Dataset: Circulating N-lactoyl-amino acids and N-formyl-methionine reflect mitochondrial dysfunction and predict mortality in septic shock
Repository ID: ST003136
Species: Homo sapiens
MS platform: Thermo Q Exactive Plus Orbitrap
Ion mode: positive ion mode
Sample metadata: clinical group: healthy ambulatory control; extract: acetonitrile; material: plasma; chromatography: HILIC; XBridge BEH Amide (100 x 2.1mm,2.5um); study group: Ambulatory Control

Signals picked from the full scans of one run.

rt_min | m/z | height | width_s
5.64 | 234.840 | 2.4e5 | 8
5.64 | 201.065 | 2.4e5 | 5
5.64 | 363.986 | 2.0e5 | 5
5.64 | 378.785 | 1.9e5 | 6
5.64 | 126.022 | 1.8e5 | 5
5.64 | 370.753 | 1.7e5 | 6
5.64 | 414.762 | 1.7e5 | 7
5.64 | 125.071 | 6.2e4 | 6
5.66 | 232.842 | 7.2e5 | 8
5.66 | 316.785 | 3.6e5 | 7
5.66 | 293.954 | 3.3e5 | 5
5.66 | 175.108 | 2.5e5 | 6
5.66 | 414.744 | 2.2e5 | 6
5.66 | 476.744 | 2.1e5 | 7
5.66 | 278.829 | 1.6e5 | 9
5.66 | 576.699 | 1.3e5 | 5
5.66 | 638.699 | 1.1e5 | 5
5.66 | 338.832 | 9.4e4 | 18
5.66 | 416.741 | 8.4e4 | 5
5.68 | 172.166 | 9.2e5 | 6
5.68 | 170.092 | 7.6e5 | 13
5.68 | 102.091 | 6.8e5 | 7
5.68 | 233.933 | 6.7e5 | 5
5.68 | 237.181 | 5.5e5 | 5
5.68 | 355.011 | 5.4e5 | 5
5.68 | 103.039 | 4.9e5 | 5
5.68 | 246.237 | 4.7e5 | 6
5.68 | 222.940 | 4.1e5 | 5
5.68 | 152.147 | 4.0e5 | 5
5.68 | 111.148 | 3.2e5 | 5
5.68 | 392.967 | 2.2e5 | 5
5.68 | 203.139 | 1.1e5 | 7
5.68 | 235.931 | 9.6e4 | 5
5.70 | 163.110 | 9.7e5 | 6
5.70 | 118.086 | 4.5e5 | 8
5.70 | 160.134 | 2.9e5 | 5
5.70 | 85.028 | 2.8e5 | 5
5.70 | 178.086 | 1.8e5 | 5
5.70 | 100.112 | 1.1e5 | 7
5.70 | 111.055 | 8.8e4 | 11
5.70 | 298.814 | 7.9e4 | 6
5.72 | 144.102 | 6.7e5 | 5
5.72 | 220.941 | 4.7e5 | 6
5.72 | 83.060 | 2.9e5 | 7
5.72 | 229.155 | 1.5e5 | 6
5.72 | 124.087 | 1.4e5 | 11
5.74 | 266.923 | 8.8e5 | 3
5.74 | 122.964 | 6.2e5 | 6
5.74 | 137.984 | 5.1e5 | 3
5.74 | 173.030 | 5.1e5 | 5
5.74 | 76.039 | 3.7e5 | 6
5.74 | 348.926 | 3.1e5 | 8
5.76 | 472.939 | 9.3e5 | 6
5.76 | 137.029 | 9.1e5 | 6
5.76 | 391.980 | 9.0e5 | 5
5.76 | 554.942 | 8.9e5 | 6
5.76 | 257.143 | 8.7e5 | 5
5.76 | 328.035 | 8.6e5 | 6
5.76 | 78.046 | 8.5e5 | 6
5.76 | 134.019 | 7.5e5 | 8
5.76 | 636.945 | 7.3e5 | 5
5.76 | 307.971 | 7.3e5 | 5
5.76 | 241.998 | 7.3e5 | 5
5.76 | 128.948 | 7.1e5 | 6
5.76 | 546.955 | 6.9e5 | 6
5.76 | 389.973 | 6.2e5 | 5
5.76 | 246.033 | 5.9e5 | 6
5.76 | 637.989 | 5.4e5 | 6
5.76 | 282.071 | 5.1e5 | 5
5.76 | 291.127 | 5.1e5 | 5
5.76 | 553.979 | 4.7e5 | 7
5.76 | 301.990 | 4.6e5 | 5
5.76 | 357.157 | 3.9e5 | 5
5.76 | 430.103 | 3.4e5 | 5
5.76 | 492.041 | 3.2e5 | 5
5.76 | 410.038 | 3.2e5 | 5
5.76 | 800.951 | 2.9e5 | 9
5.76 | 349.969 | 2.9e5 | 5
5.76 | 882.953 | 2.8e5 | 10
5.76 | 439.159 | 2.8e5 | 7
5.76 | 156.042 | 2.8e5 | 14
5.76 | 176.041 | 2.5e5 | 7
5.76 | 128.947 | 2.4e5 | 9
5.76 | 225.034 | 2.4e5 | 22
5.76 | 681.940 | 1.9e5 | 7
5.76 | 244.960 | 1.8e5 | 7
5.78 | 448.015 | 9.2e5 | 5
5.78 | 614.028 | 7.5e5 | 6
5.78 | 530.018 | 7.2e5 | 6
5.78 | 473.983 | 6.3e5 | 6
5.78 | 555.986 | 6.3e5 | 6
5.78 | 696.030 | 6.0e5 | 6
5.78 | 202.006 | 5.4e5 | 6
5.78 | 105.005 | 4.9e5 | 14
5.78 | 135.003 | 4.4e5 | 13
5.78 | 776.989 | 4.4e5 | 7
5.78 | 628.959 | 4.3e5 | 7
5.78 | 547.477 | 4.0e5 | 3
5.78 | 535.496 | 4.0e5 | 3
5.78 | 694.024 | 3.8e5 | 6
5.78 | 471.976 | 3.2e5 | 7
5.78 | 576.498 | 3.2e5 | 8
5.78 | 718.948 | 3.1e5 | 11
5.78 | 635.981 | 2.8e5 | 8
5.78 | 298.025 | 2.7e5 | 7
5.78 | 84.555 | 2.6e5 | 5
5.78 | 169.980 | 2.1e5 | 8
5.78 | 776.025 | 2.1e5 | 5
5.80 | 75.444 | 7.7e5 | 5
5.80 | 669.959 | 5.2e5 | 5
5.80 | 301.035 | 4.6e5 | 6
5.80 | 575.976 | 3.8e5 | 11
5.80 | 722.942 | 3.8e5 | 6
5.80 | 587.957 | 3.0e5 | 10
5.80 | 792.964 | 2.4e5 | 8
5.80 | 739.982 | 2.3e5 | 8
5.80 | 104.975 | 1.5e5 | 5
5.82 | 691.495 | 9.5e5 | 11
5.82 | 907.982 | 9.0e5 | 14
5.82 | 732.497 | 7.8e5 | 14
5.82 | 785.479 | 7.8e5 | 11
5.82 | 228.022 | 7.3e5 | 33
5.82 | 949.986 | 7.0e5 | 11
5.82 | 937.003 | 6.8e5 | 8
5.82 | 186.984 | 6.1e5 | 11
5.82 | 694.987 | 5.8e5 | 8
5.82 | 814.499 | 5.7e5 | 11
5.82 | 84.556 | 4.7e5 | 10
5.82 | 78.106 | 4.0e5 | 6
5.82 | 989.983 | 4.0e5 | 10
5.82 | 751.962 | 3.8e5 | 7
5.82 | 896.502 | 3.6e5 | 10
5.82 | 679.513 | 3.3e5 | 6
5.82 | 710.962 | 3.2e5 | 7
5.82 | 925.523 | 2.5e5 | 6
5.82 | 937.504 | 2.5e5 | 7
5.82 | 87.218 | 2.5e5 | 7
5.82 | 93.667 | 2.3e5 | 13
5.82 | 984.925 | 1.9e5 | 6
5.82 | 80.948 | 1.9e5 | 7
5.82 | 747.000 | 1.9e5 | 11
5.83 | 650.493 | 9.7e5 | 16
5.83 | 855.000 | 9.2e5 | 9
5.83 | 896.001 | 8.4e5 | 8
5.83 | 720.015 | 8.1e5 | 7
5.83 | 662.474 | 8.0e5 | 16
5.83 | 919.963 | 7.9e5 | 16
5.83 | 802.019 | 7.4e5 | 8
5.83 | 500.991 | 7.2e5 | 17
5.83 | 268.975 | 6.9e5 | 31
5.83 | 638.012 | 6.2e5 | 10
5.83 | 960.963 | 5.9e5 | 14
5.83 | 105.028 | 4.8e5 | 9
5.83 | 978.003 | 4.8e5 | 9
5.83 | 884.021 | 3.9e5 | 9
5.83 | 255.986 | 3.5e5 | 23
5.83 | 802.518 | 2.7e5 | 16
5.83 | 277.099 | 2.4e5 | 6
5.83 | 187.080 | 2.3e5 | 11
5.83 | 745.622 | 2.3e5 | 31
5.83 | 108.249 | 2.0e5 | 31
5.83 | 474.000 | 1.9e5 | 30
5.85 | 703.476 | 8.6e5 | 15
5.85 | 878.961 | 7.2e5 | 17
5.85 | 744.477 | 6.9e5 | 17
5.85 | 351.024 | 6.7e5 | 32
5.85 | 867.481 | 6.3e5 | 10
5.85 | 365.105 | 4.5e5 | 6
5.85 | 920.463 | 4.1e5 | 17
5.85 | 244.954 | 3.6e5 | 23
5.85 | 268.949 | 3.6e5 | 17
5.85 | 104.978 | 3.6e5 | 9
5.85 | 657.979 | 3.4e5 | 10
5.85 | 268.935 | 3.2e5 | 15
5.85 | 761.518 | 3.1e5 | 11
5.85 | 843.520 | 3.0e5 | 8
5.85 | 138.013 | 2.0e5 | 21
5.87 | 336.986 | 8.3e5 | 33
5.87 | 229.155 | 6.7e5 | 5
5.87 | 826.480 | 5.5e5 | 15
5.87 | 251.137 | 4.7e5 | 6
5.87 | 838.461 | 4.5e5 | 18
5.87 | 908.482 | 4.5e5 | 13
5.87 | 855.501 | 4.3e5 | 14
5.87 | 949.484 | 3.6e5 | 10
5.87 | 517.989 | 2.6e5 | 16
5.87 | 214.056 | 2.0e5 | 14
5.89 | 418.988 | 9.1e5 | 21
5.89 | 652.015 | 7.3e5 | 6
5.89 | 529.010 | 6.7e5 | 6
5.89 | 499.989 | 6.1e5 | 5
5.89 | 552.971 | 5.6e5 | 6
5.89 | 827.999 | 4.9e5 | 5
5.89 | 929.067 | 4.6e5 | 8
5.89 | 663.995 | 4.5e5 | 7
5.89 | 871.025 | 4.3e5 | 6
5.89 | 78.107 | 3.9e5 | 11
5.89 | 675.976 | 3.6e5 | 5
5.89 | 606.955 | 2.6e5 | 14
5.89 | 688.958 | 2.3e5 | 8
5.91 | 543.013 | 9.1e5 | 6
5.91 | 570.011 | 8.6e5 | 7
5.91 | 441.094 | 8.5e5 | 5
5.91 | 90.977 | 8.5e5 | 35
5.91 | 207.014 | 7.8e5 | 7
5.91 | 847.065 | 7.6e5 | 7
5.91 | 789.021 | 7.6e5 | 7
5.91 | 581.992 | 6.8e5 | 6
5.91 | 459.030 | 6.5e5 | 5
5.91 | 622.995 | 6.5e5 | 6
5.91 | 540.991 | 6.4e5 | 7
5.91 | 269.022 | 5.7e5 | 33
5.91 | 377.028 | 5.5e5 | 6
5.91 | 687.102 | 5.4e5 | 5
5.91 | 797.459 | 5.0e5 | 13
5.91 | 511.970 | 5.0e5 | 5
5.91 | 523.097 | 4.7e5 | 5
5.91 | 734.019 | 4.0e5 | 5
5.91 | 488.009 | 3.9e5 | 5
5.91 | 693.016 | 3.8e5 | 6
5.91 | 371.020 | 3.8e5 | 6
5.91 | 253.015 | 3.7e5 | 6
5.91 | 101.071 | 3.7e5 | 5
5.91 | 123.053 | 2.9e5 | 7
5.91 | 541.034 | 2.8e5 | 6
5.91 | 611.515 | 2.8e5 | 6
5.91 | 786.986 | 2.7e5 | 15
5.91 | 746.499 | 1.5e5 | 6
5.93 | 87.977 | 7.9e5 | 36
5.93 | 528.053 | 4.2e5 | 8
5.93 | 593.973 | 3.9e5 | 5
5.93 | 350.972 | 3.0e5 | 10
5.93 | 633.955 | 2.7e5 | 13
5.93 | 816.018 | 2.2e5 | 5
5.95 | 364.046 | 9.7e5 | 9
5.95 | 110.071 | 6.3e5 | 7
5.95 | 446.049 | 5.5e5 | 8
5.95 | 304.026 | 2.9e5 | 9
5.95 | 360.946 | 1.8e5 | 31
5.95 | 388.007 | 1.8e5 | 6
5.95 | 973.447 | 1.3e5 | 10
5.97 | 396.023 | 7.7e5 | 7
5.97 | 563.038 | 4.9e5 | 7
5.97 | 587.000 | 3.6e5 | 5
5.97 | 610.055 | 3.6e5 | 11
5.97 | 932.444 | 2.5e5 | 17
5.97 | 270.017 | 1.3e5 | 6
5.99 | 128.957 | 9.1e5 | 30
5.99 | 399.033 | 8.9e5 | 7
5.99 | 106.050 | 8.4e5 | 7
5.99 | 340.991 | 6.6e5 | 8
5.99 | 105.005 | 6.3e5 | 5
5.99 | 481.035 | 6.2e5 | 8
5.99 | 478.025 | 5.9e5 | 7
5.99 | 560.029 | 5.3e5 | 7
5.99 | 104.980 | 5.0e5 | 25
5.99 | 104.956 | 4.8e5 | 9
5.99 | 75.444 | 4.6e5 | 8
5.99 | 257.009 | 4.5e5 | 7
5.99 | 422.994 | 4.0e5 | 6
5.99 | 642.032 | 3.6e5 | 6
5.99 | 645.041 | 3.3e5 | 5
5.99 | 583.990 | 3.2e5 | 8
5.99 | 269.026 | 3.1e5 | 22
5.99 | 504.997 | 3.1e5 | 5
5.99 | 665.994 | 3.1e5 | 8
5.99 | 187.024 | 2.8e5 | 15
5.99 | 727.044 | 2.8e5 | 6
5.99 | 501.987 | 2.7e5 | 5
5.99 | 486.488 | 2.4e5 | 17
5.99 | 669.003 | 2.2e5 | 5
5.99 | 446.995 | 1.9e5 | 7
5.99 | 80.948 | 1.5e5 | 21
6.01 | 155.043 | 6.8e5 | 8
6.01 | 341.031 | 6.4e5 | 7
6.01 | 337.981 | 6.1e5 | 7
6.01 | 259.027 | 5.6e5 | 7
6.01 | 419.983 | 3.4e5 | 7
6.01 | 526.101 | 3.4e5 | 5
6.01 | 444.098 | 3.2e5 | 6
6.01 | 505.036 | 2.0e5 | 9
6.01 | 551.952 | 2.0e5 | 11
6.01 | 692.058 | 1.9e5 | 8
6.01 | 128.937 | 1.6e5 | 18
6.03 | 168.099 | 9.1e5 | 6
6.03 | 296.066 | 9.0e5 | 6
6.03 | 250.102 | 7.0e5 | 6
6.03 | 133.061 | 5.8e5 | 7
6.03 | 423.034 | 2.9e5 | 7
6.03 | 354.009 | 1.8e5 | 22
6.03 | 269.987 | 1.7e5 | 8
6.03 | 391.997 | 1.5e5 | 11
6.05 | 239.014 | 5.0e5 | 6
6.05 | 365.031 | 4.2e5 | 5
6.05 | 545.889 | 2.6e5 | 20
6.05 | 323.020 | 2.4e5 | 5
6.05 | 116.071 | 1.4e5 | 17
6.05 | 269.052 | 1.3e5 | 12
6.06 | 283.027 | 8.7e5 | 5
6.06 | 321.016 | 2.8e5 | 5
6.06 | 128.962 | 2.7e5 | 21
6.06 | 78.106 | 2.4e5 | 7
6.06 | 481.915 | 2.2e5 | 9
6.06 | 186.978 | 1.9e5 | 17
6.06 | 105.042 | 1.8e5 | 17
6.06 | 604.933 | 1.7e5 | 16
6.08 | 378.012 | 8.0e5 | 6
6.08 | 331.111 | 7.4e5 | 6
6.08 | 353.093 | 6.0e5 | 6
6.08 | 104.958 | 3.8e5 | 14
6.08 | 336.001 | 3.6e5 | 7
6.08 | 712.084 | 2.0e5 | 5
6.08 | 199.990 | 1.5e5 | 17
6.08 | 262.080 | 1.4e5 | 7
6.10 | 253.999 | 7.4e5 | 7
6.10 | 214.056 | 6.4e5 | 8
6.10 | 159.076 | 6.3e5 | 6
6.10 | 460.014 | 4.5e5 | 7
6.10 | 309.129 | 4.1e5 | 5
6.10 | 466.076 | 3.8e5 | 7
6.10 | 378.062 | 3.7e5 | 7
6.10 | 627.892 | 3.7e5 | 13
6.10 | 319.970 | 3.4e5 | 5
6.10 | 401.973 | 3.2e5 | 6
6.10 | 542.018 | 2.7e5 | 8
6.10 | 647.982 | 2.3e5 | 5
6.10 | 102.055 | 2.2e5 | 8
6.10 | 178.009 | 1.9e5 | 17
6.10 | 721.876 | 1.7e5 | 6
6.10 | 788.934 | 1.7e5 | 13
6.10 | 74.060 | 1.4e5 | 12
6.12 | 413.083 | 4.2e5 | 5
6.12 | 548.078 | 4.1e5 | 6
6.12 | 251.952 | 3.7e5 | 29
6.12 | 692.854 | 3.1e5 | 8
6.12 | 346.121 | 3.0e5 | 5
6.12 | 428.124 | 2.8e5 | 6
6.12 | 285.105 | 1.8e5 | 6
6.12 | 318.900 | 1.8e5 | 12
6.12 | 520.945 | 1.6e5 | 20
6.12 | 575.412 | 1.5e5 | 9
6.14 | 128.949 | 9.0e5 | 24
6.14 | 630.082 | 3.8e5 | 6
6.14 | 128.960 | 3.7e5 | 26
6.14 | 844.880 | 3.0e5 | 12
6.14 | 774.857 | 2.5e5 | 17
6.14 | 956.403 | 1.6e5 | 14
6.14 | 200.975 | 1.4e5 | 12
6.16 | 492.907 | 7.7e5 | 20
6.16 | 104.999 | 3.9e5 | 6
6.16 | 955.903 | 3.3e5 | 9
6.16 | 926.883 | 3.0e5 | 17
6.16 | 680.874 | 2.3e5 | 14
6.16 | 510.951 | 2.3e5 | 30
6.16 | 780.419 | 2.1e5 | 23
6.16 | 751.398 | 1.8e5 | 10
6.16 | 106.971 | 1.5e5 | 22
6.18 | 656.913 | 8.7e5 | 22
6.18 | 820.919 | 7.3e5 | 10
6.18 | 460.924 | 5.0e5 | 23
6.18 | 563.431 | 4.7e5 | 8
6.18 | 469.448 | 3.6e5 | 9
6.18 | 932.443 | 3.0e5 | 8
6.18 | 674.956 | 2.9e5 | 14
6.18 | 996.906 | 2.8e5 | 16
6.18 | 269.045 | 2.6e5 | 16
6.18 | 885.881 | 2.6e5 | 17
6.18 | 915.403 | 2.2e5 | 14
6.18 | 768.938 | 1.9e5 | 8
6.18 | 434.984 | 1.7e5 | 16
6.18 | 447.941 | 1.5e5 | 6
6.18 | 71.657 | 1.3e5 | 14
6.20 | 270.977 | 7.6e5 | 33
6.20 | 697.914 | 7.3e5 | 21
6.20 | 861.921 | 7.0e5 | 8
6.20 | 551.451 | 6.6e5 | 9
6.20 | 574.910 | 6.1e5 | 20
6.20 | 879.463 | 4.3e5 | 6
6.20 | 604.433 | 4.0e5 | 12
6.20 | 984.925 | 3.8e5 | 17
6.20 | 624.929 | 3.7e5 | 18
6.20 | 973.446 | 2.7e5 | 5
6.20 | 657.415 | 2.5e5 | 16
6.20 | 186.911 | 2.3e5 | 15
6.20 | 944.425 | 2.2e5 | 16
6.20 | 730.893 | 2.1e5 | 15
6.20 | 169.980 | 2.0e5 | 21
6.20 | 187.023 | 1.8e5 | 9
6.20 | 367.978 | 1.2e5 | 7
6.22 | 660.963 | 9.4e5 | 9
6.22 | 128.958 | 9.2e5 | 35
6.22 | 662.475 | 8.8e5 | 8
6.22 | 896.001 | 8.5e5 | 5
6.22 | 907.982 | 8.4e5 | 7
6.22 | 518.966 | 8.0e5 | 22
6.22 | 691.495 | 7.6e5 | 7
6.22 | 592.452 | 7.4e5 | 10
6.22 | 75.444 | 7.0e5 | 7
6.22 | 902.922 | 6.8e5 | 10
6.22 | 533.909 | 6.3e5 | 20
